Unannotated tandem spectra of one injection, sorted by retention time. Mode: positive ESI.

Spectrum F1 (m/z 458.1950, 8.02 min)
229.1542 100
230.1554 16
116.0721 11
223.1132 8
243.1312 7
170.0587 7
226.1185 6
230.0466 6
142.1228 6
154.0516 5

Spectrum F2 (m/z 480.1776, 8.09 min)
367.0893 100
480.1804 64
270.0411 27
368.0922 15
235.1048 13
366.1071 12
189.1263 10
233.0687 9
171.0804 8
153.0982 8

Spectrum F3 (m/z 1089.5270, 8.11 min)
376.1850 100
261.1220 49
601.2597 45
454.1942 42
714.3503 32
602.2594 28
455.1881 16
377.1900 14
262.1230 12
229.1544 12

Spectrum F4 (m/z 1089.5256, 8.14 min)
376.1859 100
601.2603 64
261.1221 57
454.1960 42
377.1873 29
233.1271 29
714.3465 24
602.2661 21
455.1939 18
245.1166 16

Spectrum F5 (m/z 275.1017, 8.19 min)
184.0745 100
202.0842 43
156.0809 31
168.0798 13
185.0707 12
170.0581 12
147.0449 10
212.0664 8
203.0848 7
159.0852 7

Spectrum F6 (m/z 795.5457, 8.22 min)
795.5427 100
245.1104 9
229.1543 9
230.1128 8
244.1244 7
326.1934 6
213.1189 5
227.1076 5
211.1436 5
231.1716 4

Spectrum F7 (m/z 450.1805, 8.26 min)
321.1213 100
130.0654 84
245.1055 77
275.1149 31
257.1073 22
246.1122 17
322.1255 15
131.0688 15
303.1137 10
258.1083 10

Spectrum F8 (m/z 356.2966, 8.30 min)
310.0976 100
282.1005 43
311.0982 22
283.0999 17
119.0533 14
328.1072 13
183.0945 12
315.2739 9
95.0868 9
113.0434 9

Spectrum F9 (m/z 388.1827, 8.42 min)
184.0755 100
229.0972 58
183.0919 16
185.0777 15
156.0817 13
130.0649 12
241.1313 10
230.0940 9
120.0821 8
146.0624 7

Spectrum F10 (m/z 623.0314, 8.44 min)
623.0333 100
540.0050 84
477.9876 45
558.0148 28
455.9844 17
475.9948 15
393.9715 15
331.9525 14
413.9727 14
415.9723 13

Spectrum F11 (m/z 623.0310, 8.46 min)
623.0309 100
540.0052 98
558.0154 31
477.9892 30
393.9718 25
455.9885 20
475.9925 18
415.9714 14
413.9756 10
351.9566 10

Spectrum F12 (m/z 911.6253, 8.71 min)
911.6322 100
245.1130 11
229.1548 9
909.6171 7
909.3881 6
117.0879 5
244.1259 5
620.3426 5
309.1611 4
909.4478 4

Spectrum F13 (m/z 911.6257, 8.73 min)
911.6290 100
229.1532 24
245.1081 16
909.6025 11
314.1704 6
340.1573 6
525.2241 6
212.1105 6
316.1823 5
357.1317 5

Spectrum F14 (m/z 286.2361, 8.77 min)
171.0138 100
155.0183 21
172.0117 21
223.1562 19
221.1078 12
156.0243 11
156.9994 10
95.0870 10
153.0060 9
172.9950 8

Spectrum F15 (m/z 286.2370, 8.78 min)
171.0135 100
155.0183 31
172.0141 13
137.0077 13
153.0020 9
156.9985 9
121.0114 8
173.0149 6
221.1021 5
237.0996 4

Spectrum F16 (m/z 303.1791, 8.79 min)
171.0135 100
155.0196 39
172.0117 15
173.0098 13
237.0933 13
221.1031 12
153.0024 11
121.0128 10
156.9951 7
303.1810 6

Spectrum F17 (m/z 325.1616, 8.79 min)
171.0134 100
155.0179 26
221.1032 18
237.0947 14
121.0129 9
172.0142 9
303.1754 8
153.0041 7
280.1433 6
156.0201 5

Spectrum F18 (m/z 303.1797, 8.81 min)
171.0143 100
155.0191 22
137.0077 11
237.0923 11
221.1034 10
121.0121 8
173.0126 7
303.1772 6
150.0599 6
238.1013 6

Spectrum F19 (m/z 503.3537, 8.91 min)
503.3574 100
170.0582 9
184.0737 9
181.1596 9
130.0653 8
255.0417 8
199.1103 8
231.0566 8
183.1499 7
199.0828 7

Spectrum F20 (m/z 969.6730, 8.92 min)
969.6736 100
175.1278 6
370.1010 6
511.1984 6
454.1637 5
211.1418 5
283.1284 5
469.1287 5
477.0663 5
587.5531 5

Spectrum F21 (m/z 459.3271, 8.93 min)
459.3270 100
301.1566 20
172.0829 9
255.1520 8
244.2106 7
275.1398 7
285.1617 6
143.1207 6
292.0933 6
298.1711 6

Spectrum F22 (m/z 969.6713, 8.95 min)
969.6758 100
102.0552 9
587.5597 8
543.1953 5
229.1531 5
244.1217 5
227.1037 4
493.1646 4
331.0947 4
589.2897 4

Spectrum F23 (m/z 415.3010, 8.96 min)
415.3030 100
413.2724 8
233.1250 6
234.1229 6
271.1626 6
177.0945 6
180.0973 6
119.0927 5
169.0364 5
164.1141 5

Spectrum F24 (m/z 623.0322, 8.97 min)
623.0317 100
540.0051 95
477.9892 43
558.0186 29
475.9906 26
393.9709 25
455.9875 22
415.9731 18
331.9523 16
413.9759 12

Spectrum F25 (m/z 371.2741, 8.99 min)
369.1247 100
166.0788 70
261.0673 61
371.2755 51
165.0690 41
279.0771 20
167.0824 17
181.1010 16
256.1226 14
243.0564 12

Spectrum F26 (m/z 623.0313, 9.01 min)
540.0054 100
623.0333 98
477.9892 37
558.0164 32
455.9855 23
475.9920 22
393.9714 21
413.9774 18
415.9710 17
331.9551 12

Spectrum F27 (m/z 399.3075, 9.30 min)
399.3060 100
336.2283 16
291.1674 10
172.0060 6
239.0871 5
132.1015 4
229.1597 4
337.2339 4
195.0572 4
203.0404 4

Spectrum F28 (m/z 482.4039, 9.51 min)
283.1730 100
133.0857 93
177.1113 45
239.1468 23
195.1196 15
284.1776 13
134.0874 8
240.1557 8
178.1149 7
221.1385 6

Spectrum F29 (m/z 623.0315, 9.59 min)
623.0328 100
540.0068 87
477.9879 39
558.0157 32
455.9872 22
393.9698 21
475.9941 19
620.4434 17
413.9765 14
415.9733 14

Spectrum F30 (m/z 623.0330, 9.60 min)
540.0049 100
623.0327 93
477.9889 36
558.0164 32
393.9708 22
475.9941 21
455.9873 20
620.4420 14
413.9751 14
415.9713 13

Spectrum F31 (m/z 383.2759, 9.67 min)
383.2760 100
336.2253 50
381.2841 49
291.1667 34
234.1131 23
263.1039 14
279.1671 14
225.1624 10
180.0973 10
292.1776 10

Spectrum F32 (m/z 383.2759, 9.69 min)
383.2779 100
381.2866 64
291.1678 43
336.2267 42
279.1686 21
236.1240 16
263.1047 13
126.0901 13
222.0602 13
235.1131 12

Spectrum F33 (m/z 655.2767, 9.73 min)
655.2772 100
244.1301 18
211.1428 4
177.1093 3
311.2603 3
539.1785 3
439.1777 3
653.2281 3
183.1522 2
653.3060 2

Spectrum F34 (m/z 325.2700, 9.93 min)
325.2712 100
185.0692 21
213.0650 8
181.0773 4
105.0712 4
298.1286 4
167.0608 3
282.3127 3
239.1345 3
323.1962 3

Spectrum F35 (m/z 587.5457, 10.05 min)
587.5487 100
273.0939 5
184.0732 4
271.1528 4
177.1129 4
201.1196 4
320.1630 4
133.1116 4
174.1036 3
335.0856 3

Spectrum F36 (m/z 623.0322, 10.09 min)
540.0048 100
623.0332 78
477.9895 31
558.0194 29
475.9948 21
393.9680 19
455.9847 17
415.9744 16
331.9500 12
413.9767 12

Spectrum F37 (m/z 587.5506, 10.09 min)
587.5486 100
207.1021 4
211.1397 3
472.1308 3
477.2022 3
317.1681 3
452.2214 3
183.1461 3
223.8216 3
585.4315 3

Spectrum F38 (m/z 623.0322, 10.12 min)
540.0048 100
623.0320 88
558.0172 37
477.9886 36
475.9931 26
393.9679 23
455.9851 21
413.9757 19
331.9515 13
541.0115 12

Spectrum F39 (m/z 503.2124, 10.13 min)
229.0955 100
501.3783 48
184.0760 47
183.0927 26
130.0653 15
209.0580 11
230.0998 11
188.0692 8
191.0449 8
257.0914 7

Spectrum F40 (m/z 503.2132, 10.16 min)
229.0951 100
184.0745 67
183.0900 29
501.3802 21
188.0742 16
230.0974 15
237.0499 14
185.0769 11
130.0676 9
485.3158 8

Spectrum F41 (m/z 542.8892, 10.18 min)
157.1232 100
540.5325 98
311.2896 42
256.2638 32
257.2659 30
499.2675 29
541.2301 28
283.2756 27
285.1173 25
284.2859 24

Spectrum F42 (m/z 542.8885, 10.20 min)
157.1212 100
540.5294 76
256.2635 46
284.2934 29
541.3125 27
273.2115 25
311.2935 22
540.2947 22
295.1886 21
541.3762 21

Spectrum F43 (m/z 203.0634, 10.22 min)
203.0607 100
188.0429 16
144.0790 10
134.0926 10
170.0801 9
112.0741 6
188.0971 6
159.0881 5
119.0590 5
123.0782 5

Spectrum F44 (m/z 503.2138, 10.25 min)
229.0965 100
184.0749 71
183.0929 23
230.0978 11
209.0510 10
501.3670 9
185.0799 9
199.1069 7
156.0766 5
188.0727 5

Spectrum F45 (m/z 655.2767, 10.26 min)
655.2742 100
244.1284 12
653.2760 8
197.1260 7
245.1266 6
652.3514 5
309.2798 5
347.1316 5
217.1273 5
150.0747 4

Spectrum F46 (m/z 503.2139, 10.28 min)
229.0960 100
184.0757 49
183.0908 34
230.0984 20
130.0656 11
185.0792 11
188.0665 9
237.0478 5
311.1487 5
501.3790 5

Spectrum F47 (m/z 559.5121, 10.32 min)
559.5139 100
231.1686 5
517.2851 5
516.2011 5
394.1574 4
273.1463 4
364.2164 4
513.2299 4
118.0886 4
246.0340 4

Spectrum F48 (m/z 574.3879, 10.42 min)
574.3889 100
157.1184 12
572.2427 6
229.1530 6
371.2418 5
353.2378 4
274.0722 4
198.9679 4
342.1295 4
258.1145 4

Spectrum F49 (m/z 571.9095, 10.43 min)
157.1172 100
568.5661 63
569.1652 50
353.2371 48
527.3511 47
115.0740 41
429.2835 40
117.0910 39
570.2265 39
215.1610 37

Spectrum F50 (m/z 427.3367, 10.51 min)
427.3398 100
298.1613 10
104.9981 8
348.1750 8
137.1274 8
311.1394 7
293.1080 6
151.0558 6
245.1228 6
296.9827 6

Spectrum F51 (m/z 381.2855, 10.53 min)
381.2834 100
291.1694 76
336.2260 66
234.1108 50
225.1597 25
126.0925 24
279.1676 23
180.1025 20
337.2310 18
206.1162 18

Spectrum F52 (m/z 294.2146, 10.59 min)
249.1596 100
221.1612 44
294.2108 37
247.1422 25
137.0696 24
125.0739 24
222.1655 14
162.0928 12
250.1650 11
237.1192 11

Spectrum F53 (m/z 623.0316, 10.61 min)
540.0048 100
623.0311 81
477.9886 39
558.0170 29
393.9713 26
475.9938 20
455.9836 19
415.9716 17
413.9773 12
331.9558 11

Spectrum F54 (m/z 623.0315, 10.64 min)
540.0058 100
623.0316 80
477.9896 40
558.0151 28
475.9934 23
393.9688 22
455.9868 21
331.9514 16
413.9738 15
541.0076 14

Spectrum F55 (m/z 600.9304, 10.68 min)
157.1238 100
429.2821 45
215.1629 32
371.2431 31
115.0753 27
273.1995 26
598.1846 23
411.2639 21
598.2582 19
599.2526 19

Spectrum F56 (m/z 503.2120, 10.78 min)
229.0973 100
184.0743 70
183.0906 21
185.0812 17
230.0996 12
188.0667 6
211.0910 5
501.2274 5
130.0618 4
239.1845 4

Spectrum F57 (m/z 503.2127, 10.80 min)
229.0974 100
184.0751 77
230.1003 30
183.0925 25
185.0766 15
257.0896 12
130.0644 11
199.1045 9
211.0874 8
283.1407 8

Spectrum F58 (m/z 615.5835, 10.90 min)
615.5809 100
559.5182 23
324.1340 12
560.5174 10
201.1215 9
296.0948 9
271.0982 9
558.2147 8
190.0898 7
439.2039 7

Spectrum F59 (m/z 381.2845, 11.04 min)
381.2839 100
291.1683 84
336.2234 73
234.1123 41
292.1714 20
337.2318 20
279.1691 19
180.0999 15
263.1348 15
126.0923 14

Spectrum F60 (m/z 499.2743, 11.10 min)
499.2782 100
183.0934 16
229.1000 12
370.1034 9
214.0483 7
184.0728 7
160.0345 7
217.0830 7
382.0948 6
371.1208 6

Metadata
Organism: Cutibacterium acnes
Mass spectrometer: maXis
Study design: Cutibacterium acnes and Staphylococcus aureus were grown alone and together in BHI liquid medium under anaerobic conditions for 3-5 days. Culture supernatants were extracted with XAD16 resin to compare the metabolites of monocultures and cocultures. Medium blanks, solvent blanks and a standard mix were also run.
Strain: KPA171202
Setting: anaerobic culture
Method: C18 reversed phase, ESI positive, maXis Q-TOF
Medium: BHI liquid medium
Material: culture supernatant XAD16 extract
Treatment: monoculture
Data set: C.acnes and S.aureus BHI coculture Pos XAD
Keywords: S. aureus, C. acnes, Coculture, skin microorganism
